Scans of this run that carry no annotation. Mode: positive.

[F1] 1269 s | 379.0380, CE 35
# MZ;int
310.1201;380
311.0184;1000

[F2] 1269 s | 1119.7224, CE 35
# MZ;int
521.9031;1000
610.4885;357
1023.2684;236
1033.6194;341
1099.4244;251

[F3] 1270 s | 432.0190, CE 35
# MZ;int
283.7149;34
388.0445;24
396.2714;27
399.0912;501
400.1294;573
413.0364;315
414.1700;512
415.0413;1000
415.9999;831
416.9633;40
423.1444;65

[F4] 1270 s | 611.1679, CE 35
# MZ;int
195.1318;162
365.2327;65
366.2431;118
368.2295;74
369.2164;86
397.2742;422
398.2911;1000
399.3137;120
437.1818;166
448.2609;448
449.2497;966
450.2679;143
578.3154;263
579.3483;71

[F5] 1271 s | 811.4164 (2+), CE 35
# MZ;int
666.0942;205
679.8149;365
680.5172;474
722.6264;196
736.3021;706
737.1557;1000
787.8359;150
789.1459;111
793.1883;127
794.1816;88
1065.4653;98
1164.5308;264
1165.5183;166
1221.5288;90

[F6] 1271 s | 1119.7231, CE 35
# MZ;int
1092.2930;124
1113.5734;1000

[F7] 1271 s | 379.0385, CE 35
# MZ;int
310.0309;390
311.0102;1000

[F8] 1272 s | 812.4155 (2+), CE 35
# MZ;int
667.0140;110
680.3092;214
681.0721;425
723.2772;102
723.9584;77
737.1771;1000
738.0059;353
788.8331;163
789.5150;115
794.1961;83
802.7015;95
1066.4824;55
1165.5038;90
1166.5776;122

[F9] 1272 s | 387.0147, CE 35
# MZ;int
337.9969;46
339.0140;136
339.9637;123
350.0439;228
351.0260;691
352.9573;234
353.9666;764
355.0760;199
355.9434;414
367.8049;206
368.8506;546
370.0330;44
371.0938;471
371.9290;1000

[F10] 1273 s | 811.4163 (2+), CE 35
# MZ;int
665.8163;88
666.5818;79
680.0750;449
681.0355;88
722.6012;115
736.5738;1000
737.4957;182
787.8392;98
788.5159;99
793.4178;92
1065.4904;65
1164.5426;156
1165.5284;89
1221.5068;66

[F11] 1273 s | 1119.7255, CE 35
# MZ;int
485.7134;814
879.7170;379
973.0874;1000
1102.3612;700

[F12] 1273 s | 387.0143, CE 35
# MZ;int
338.2433;38
339.0926;137
339.9792;119
350.0503;178
350.9818;602
352.9917;184
353.9908;750
354.9710;134
355.9265;436
368.0177;194
368.8623;562
370.3126;61
371.1075;352
371.9421;1000

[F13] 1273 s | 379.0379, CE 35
# MZ;int
309.9752;318
310.9533;1000

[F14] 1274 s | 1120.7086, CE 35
# MZ;int
553.0672;27
607.8101;44
646.2341;23
665.7307;66
677.7330;34
766.2903;65
777.8483;321
875.7305;33
878.0247;198
890.1464;242
969.9917;50
990.0374;1000
1008.1292;27

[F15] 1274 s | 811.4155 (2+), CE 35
# MZ;int
666.0449;138
679.8004;262
680.5159;290
722.6315;98
727.9072;50
736.5980;1000
737.4745;201
787.8284;94
788.6056;88
793.1283;62
1066.4879;57
1164.5851;164
1165.6028;96
1221.6073;67

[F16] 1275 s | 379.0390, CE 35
# MZ;int
309.9858;310
310.9676;1000

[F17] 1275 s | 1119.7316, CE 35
# MZ;int
1061.1692;581
1091.9122;1000

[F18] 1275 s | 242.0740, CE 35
# MZ;int
143.0588;395
157.1279;756
168.0160;283
177.1344;247
184.9606;201
197.9373;544
200.9998;828
206.1098;1000
214.1263;250
215.0186;316
221.2778;397
223.9430;364
227.0952;602
234.0394;236

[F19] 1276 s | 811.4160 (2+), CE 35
# MZ;int
666.0576;115
679.7943;236
680.5325;305
722.6290;133
736.5971;1000
737.5504;150
787.9337;122
788.7628;73
793.6417;90
801.6938;59
1065.5142;66
1164.5671;151
1165.5044;95
1221.6378;71

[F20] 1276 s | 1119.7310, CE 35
# MZ;int
969.8104;1000
1013.5897;932

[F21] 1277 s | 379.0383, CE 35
# MZ;int
309.9731;333
310.9669;1000

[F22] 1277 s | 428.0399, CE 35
# MZ;int
231.2591;46
278.1375;48
279.0571;46
381.3847;33
383.7939;28
386.9584;46
395.9050;94
397.0244;64
399.8612;35
409.1099;36
410.0756;135
411.2592;180
412.0095;1000
413.0331;358

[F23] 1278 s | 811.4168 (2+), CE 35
# MZ;int
665.8124;74
666.5510;84
680.0726;493
681.0055;103
722.5760;142
736.5937;1000
737.4830;176
788.1268;180
789.0101;65
793.6617;72
801.7181;68
1065.4747;61
1164.5568;177
1165.5513;95

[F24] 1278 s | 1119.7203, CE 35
# MZ;int
612.6535;443
663.9678;190
977.5623;1000
1104.4565;631

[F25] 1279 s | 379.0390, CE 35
# MZ;int
309.9946;300
310.9909;1000

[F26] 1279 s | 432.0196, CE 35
# MZ;int
273.0974;22
343.9105;26
386.3603;21
396.3695;37
399.0215;585
400.0981;453
413.0807;353
414.1017;362
415.0218;1000
416.0352;700
416.8511;25
423.9523;22

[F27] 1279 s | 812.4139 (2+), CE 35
# MZ;int
667.1259;121
680.2010;253
681.0531;566
723.6183;141
736.7234;350
737.4131;1000
738.0323;248
789.0980;301
794.5685;110
802.6792;104
1164.7609;72
1165.6146;113
1166.6145;174
1223.6726;73

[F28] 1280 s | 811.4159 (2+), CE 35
# MZ;int
665.7596;70
666.5129;61
680.0959;423
681.0127;93
722.6890;128
736.5871;1000
737.4738;169
788.1242;165
793.2180;69
793.9644;57
1065.4626;71
1164.5092;159
1165.5248;99
1221.6124;64

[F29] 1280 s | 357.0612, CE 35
# MZ;int
325.0875;100
339.0946;1000
340.9916;152

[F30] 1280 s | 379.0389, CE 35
# MZ;int
310.1355;461
311.0105;1000

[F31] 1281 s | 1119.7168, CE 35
# MZ;int
973.2214;1000
996.0129;347
1061.2899;487
1104.4808;882

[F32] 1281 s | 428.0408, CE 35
# MZ;int
185.2197;39
278.0615;69
279.0854;65
381.8618;92
384.0221;59
386.9704;71
395.8146;59
397.1515;100
398.4502;37
409.8252;70
410.9790;77
412.0016;1000
413.0642;512
414.2491;43

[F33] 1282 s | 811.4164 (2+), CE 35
# MZ;int
666.0990;111
679.7866;268
680.4898;262
722.3718;50
723.1868;103
736.5755;1000
737.5850;175
788.1035;236
793.1848;70
801.6175;57
1065.4503;83
1164.5212;147
1165.5768;116
1221.4817;60

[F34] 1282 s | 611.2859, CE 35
# MZ;int
195.0196;137
196.1479;56
366.2533;116
369.3046;103
397.2473;475
398.2686;1000
399.2467;209
436.2084;82
437.1675;123
448.2808;448
449.2396;998
450.2299;249
578.2189;327
579.3082;113

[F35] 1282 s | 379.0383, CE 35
# MZ;int
309.9687;360
310.9692;1000

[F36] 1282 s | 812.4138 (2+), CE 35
# MZ;int
666.1508;77
667.0247;92
679.9980;101
680.7454;491
681.4938;146
723.5821;141
736.8036;451
737.5477;1000
788.8508;190
789.6098;115
794.1414;112
1165.5107;127
1166.5873;164
1223.5863;64

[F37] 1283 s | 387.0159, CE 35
# MZ;int
338.0909;121
338.9964;196
340.0565;136
350.0464;590
351.0613;657
353.0670;625
354.0901;761
355.0225;408
355.9660;430
367.7914;520
368.8571;520
370.8580;1000
371.8957;971
372.7534;38

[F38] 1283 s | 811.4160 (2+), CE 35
# MZ;int
666.1085;90
679.7662;266
680.5412;270
723.1044;62
736.6277;1000
737.5644;151
787.8199;86
788.5030;126
793.0904;62
794.0605;61
801.8571;109
1164.5327;179
1165.5342;90
1221.6191;67

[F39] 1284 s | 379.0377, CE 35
# MZ;int
309.9250;372
310.9361;1000

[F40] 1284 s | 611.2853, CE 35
# MZ;int
195.0544;137
365.2120;70
366.2189;102
369.1769;113
397.2688;437
398.2539;1000
399.2302;162
436.3140;72
437.1809;151
448.2715;462
449.2332;884
450.3069;180
578.2247;311
579.2680;72

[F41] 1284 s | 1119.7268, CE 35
# MZ;int
1068.8770;420
1082.1621;1000
1108.6509;940

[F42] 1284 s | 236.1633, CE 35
# MZ;int
86.1187;492
151.1595;88
166.1568;1000
221.2583;24

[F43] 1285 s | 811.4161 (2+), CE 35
# MZ;int
666.1174;122
680.1083;506
681.0479;67
722.3356;79
723.1171;70
736.5768;1000
737.5203;203
788.1179;149
789.0354;57
793.1971;61
1065.5376;64
1164.5295;169
1165.5538;93
1221.5571;63

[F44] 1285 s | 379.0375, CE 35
# MZ;int
309.9988;339
311.0095;1000

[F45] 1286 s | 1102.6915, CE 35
# MZ;int
485.2019;187
486.2360;268
487.3415;88
504.4399;80
607.3241;93
608.3533;117
647.2886;193
648.3568;275
665.2240;994
666.3575;1000
971.4844;142
1043.8932;171
1044.6316;227
1084.6747;488

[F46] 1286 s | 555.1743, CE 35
# MZ;int
356.0011;274
371.0970;832
372.0350;1000
463.0799;266
508.8563;736
511.8434;433
530.0684;264
536.1636;817
537.1321;836
538.2838;448
539.1708;388
543.1496;664
545.9125;278
548.6487;777

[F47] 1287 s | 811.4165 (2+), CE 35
# MZ;int
665.8550;138
666.5684;102
680.0505;722
681.0500;163
722.4010;136
723.0506;154
736.3978;1000
737.0281;876
788.1237;292
793.2424;125
1065.5730;95
1164.5210;262
1165.5300;160
1221.5656;102

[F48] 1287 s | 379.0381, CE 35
# MZ;int
310.0008;351
310.9401;1000

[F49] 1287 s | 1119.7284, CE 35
# MZ;int
905.9537;321
1014.8323;1000
1029.4426;114

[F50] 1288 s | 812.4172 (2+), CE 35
# MZ;int
666.2184;62
667.0099;117
680.0167;106
680.7960;418
681.5049;151
722.9955;64
723.7599;130
736.7471;398
737.5272;1000
789.0329;255
794.2457;123
802.7115;101
1165.5527;97
1166.5635;145

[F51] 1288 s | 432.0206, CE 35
# MZ;int
343.0422;34
355.4329;31
399.0328;643
400.1106;276
413.1255;384
414.2033;266
415.0456;1000
416.0329;410
417.0547;20
417.8529;33
422.5161;33

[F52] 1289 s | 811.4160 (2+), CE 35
# MZ;int
665.7797;80
680.0646;459
681.0024;78
722.3763;62
723.1369;94
736.5443;1000
737.5130;178
787.8447;77
788.5491;117
801.8923;67
1065.4482;76
1164.5874;166
1165.5732;92
1221.5139;60

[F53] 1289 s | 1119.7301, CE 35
# MZ;int
745.5870;1000
1039.5682;828
1099.6724;520

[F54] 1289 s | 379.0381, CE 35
# MZ;int
309.9774;315
310.9799;1000

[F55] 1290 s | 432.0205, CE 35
# MZ;int
266.0823;53
343.1063;56
385.1481;36
386.2892;81
395.2420;43
396.2472;34
398.9771;638
400.1305;574
413.1143;464
414.1331;566
415.0287;1000
415.9348;746
416.9830;39
423.1608;32

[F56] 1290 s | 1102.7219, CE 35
# MZ;int
485.3142;114
486.3289;183
607.3271;133
608.4615;98
647.3704;284
648.4175;346
665.2440;965
666.3010;1000
746.5777;63
892.2511;96
893.3770;93
989.4579;85
1044.5948;304
1084.6649;462

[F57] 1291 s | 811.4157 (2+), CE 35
# MZ;int
666.0840;119
679.7523;240
680.5563;318
722.6379;127
736.5761;1000
737.5560;185
787.8226;92
788.5663;101
793.2484;61
802.0782;48
1065.4938;77
1164.6105;191
1165.5729;83
1221.5493;70

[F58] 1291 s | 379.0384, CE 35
# MZ;int
310.0587;394
310.9845;1000

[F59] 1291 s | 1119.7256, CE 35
# MZ;int
385.3771;956
994.8763;1000
1061.2936;389

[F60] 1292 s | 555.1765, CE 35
# MZ;int
355.9290;426
370.9385;489
372.0372;1000
496.8227;249
508.8608;700
512.1099;274
519.6517;491
534.5466;250
536.6644;579
538.2990;313
539.9461;572
543.0344;832
545.3092;231
548.5617;496

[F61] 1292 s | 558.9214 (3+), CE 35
# MZ;int
456.3716;102
462.4321;803
465.7742;121
471.7496;1000
497.9198;48
503.4252;195
509.3565;88
537.5781;48
543.8353;128
546.3925;98
547.1270;206
583.2959;39
693.0102;32
706.9988;42

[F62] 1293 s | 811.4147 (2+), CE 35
# MZ;int
666.0606;193
680.1248;696
681.0078;177
722.3616;107
722.9908;142
736.3417;856
736.9994;1000
788.1857;337
789.0422;94
801.7427;100
1065.4490;133
1164.5690;248
1165.5569;139
1221.6250;103

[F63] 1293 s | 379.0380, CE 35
# MZ;int
310.0014;334
310.9703;1000

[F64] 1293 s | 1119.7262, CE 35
# MZ;int
708.1780;816
830.2083;535
958.6154;944
1100.8254;1000

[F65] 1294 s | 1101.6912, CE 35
# MZ;int
339.1544;104
485.1909;122
486.1920;162
607.3740;86
647.2015;224
648.3549;274
665.3170;791
666.3582;1000
892.4144;93
893.4556;108
1043.6333;75
1044.5092;190
1084.0911;129
1084.7302;402

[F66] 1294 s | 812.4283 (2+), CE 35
# MZ;int
667.0526;150
680.6367;665
681.4120;136
723.5768;146
736.7589;488
737.3912;1000
738.0673;325
789.0165;296
794.5031;111
802.7774;147
1067.5625;70
1164.5764;67
1165.6223;104
1166.6016;199

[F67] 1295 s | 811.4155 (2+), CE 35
# MZ;int
666.0831;130
680.0634;473
681.0091;124
723.0806;85
736.6017;1000
737.4213;169
787.8193;80
788.6059;102
793.5431;119
801.8318;55
1065.4789;76
1164.5205;156
1165.4517;81
1221.5767;65

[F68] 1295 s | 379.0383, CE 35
# MZ;int
310.0192;388
310.9702;1000

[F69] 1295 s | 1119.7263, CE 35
# MZ;int
775.8840;684
910.0514;718
1031.5723;251
1080.2980;1000
1087.6663;388

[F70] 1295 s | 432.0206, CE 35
# MZ;int
342.9940;35
344.0274;29
355.0418;27
378.2408;21
396.1900;49
399.0159;519
400.1345;476
413.0255;359
414.0416;365
415.0352;1000
416.0482;760
423.1806;68

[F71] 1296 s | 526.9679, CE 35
# MZ;int
307.2021;229
317.8014;274
413.6568;340
414.2922;541
441.2603;230
465.7061;286
467.7996;312
480.9038;768
485.4300;392
486.1506;515
508.0348;399
508.9432;1000
511.0978;939
511.9366;565

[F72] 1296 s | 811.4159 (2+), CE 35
# MZ;int
666.0797;135
680.0509;447
681.0215;118
722.3470;64
723.0325;117
736.5879;1000
737.5291;233
787.8616;131
788.6354;81
793.0670;69
1065.4572;79
1066.6042;55
1164.5273;139
1165.5699;90

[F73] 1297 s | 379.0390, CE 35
# MZ;int
310.1505;424
311.0065;1000

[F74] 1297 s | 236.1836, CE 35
# MZ;int
86.1324;476
87.1777;261
151.0756;82
166.0318;1000
221.2349;35

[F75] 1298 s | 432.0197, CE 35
# MZ;int
198.8175;21
255.1225;22
288.2924;22
343.1194;22
360.9624;42
385.3191;32
395.9904;24
399.0744;662
400.1236;262
413.0593;441
414.2239;400
415.0294;1000
416.0645;392
422.1078;38

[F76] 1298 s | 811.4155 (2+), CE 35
# MZ;int
666.1273;108
680.0543;418
680.9601;85
722.4106;67
723.0856;94
736.5984;1000
737.5129;197
787.7750;78
788.5882;135
793.2815;94
1065.4885;75
1164.5706;164
1165.6255;106
1221.6387;70

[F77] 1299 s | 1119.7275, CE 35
# MZ;int
822.7368;1000
1106.3174;486

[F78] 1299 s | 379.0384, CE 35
# MZ;int
309.9891;314
310.9807;1000

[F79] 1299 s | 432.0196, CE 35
# MZ;int
288.3084;22
343.1703;28
385.3236;30
399.0273;432
400.1197;311
413.1155;458
414.3759;363
415.0669;1000
416.0357;407
423.1521;21

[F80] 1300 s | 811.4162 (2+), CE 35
# MZ;int
665.7975;63
666.5630;67
680.0901;469
681.0984;88
722.6148;124
736.6047;1000
737.4714;207
788.0844;121
801.7559;64
1065.5076;76
1164.5485;142
1165.5328;104
1221.5750;52
1222.5891;56

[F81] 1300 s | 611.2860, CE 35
# MZ;int
195.2231;126
236.1756;66
366.3392;132
369.3096;128
397.2850;397
398.2978;1000
399.2623;263
436.3331;57
437.2318;134
448.1665;374
449.2393;981
450.2168;206
578.2916;250
579.3100;95

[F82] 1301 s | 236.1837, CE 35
# MZ;int
86.0556;454
151.0505;82
166.0549;1000
221.1212;42

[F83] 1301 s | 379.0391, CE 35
# MZ;int
309.9888;350
310.9947;1000

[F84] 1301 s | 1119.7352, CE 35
# MZ;int
795.9459;281
955.0070;1000
1069.6848;164

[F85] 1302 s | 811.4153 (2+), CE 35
# MZ;int
666.0992;245
680.1271;878
680.9693;187
722.5566;267
736.3389;849
736.9951;1000
788.1239;314
789.1334;98
793.4404;141
801.7050;109
1065.5330;152
1164.5511;251
1165.4631;154
1221.6102;109

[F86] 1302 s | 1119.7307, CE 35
# MZ;int
793.3274;1000

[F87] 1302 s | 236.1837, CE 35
# MZ;int
86.0802;457
151.1534;88
166.0508;1000
221.1861;36

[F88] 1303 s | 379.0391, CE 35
# MZ;int
309.9570;316
310.9516;1000

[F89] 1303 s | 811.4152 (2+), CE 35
# MZ;int
666.0647;248
680.1019;841
680.9046;152
722.6337;186
727.7270;88
736.4122;1000
737.0319;828
788.1224;286
801.7565;91
1065.5120;118
1066.5310;68
1164.5621;234
1165.5992;167
1221.5148;106

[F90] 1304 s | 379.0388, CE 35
# MZ;int
309.9717;325
310.9628;1000

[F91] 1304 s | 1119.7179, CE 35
# MZ;int
816.1099;420
1061.7081;496
1087.0206;632
1102.1201;1000

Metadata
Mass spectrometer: LTQ-FT (Thermo Fisher Scientific)
Run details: a blank or control run
Title: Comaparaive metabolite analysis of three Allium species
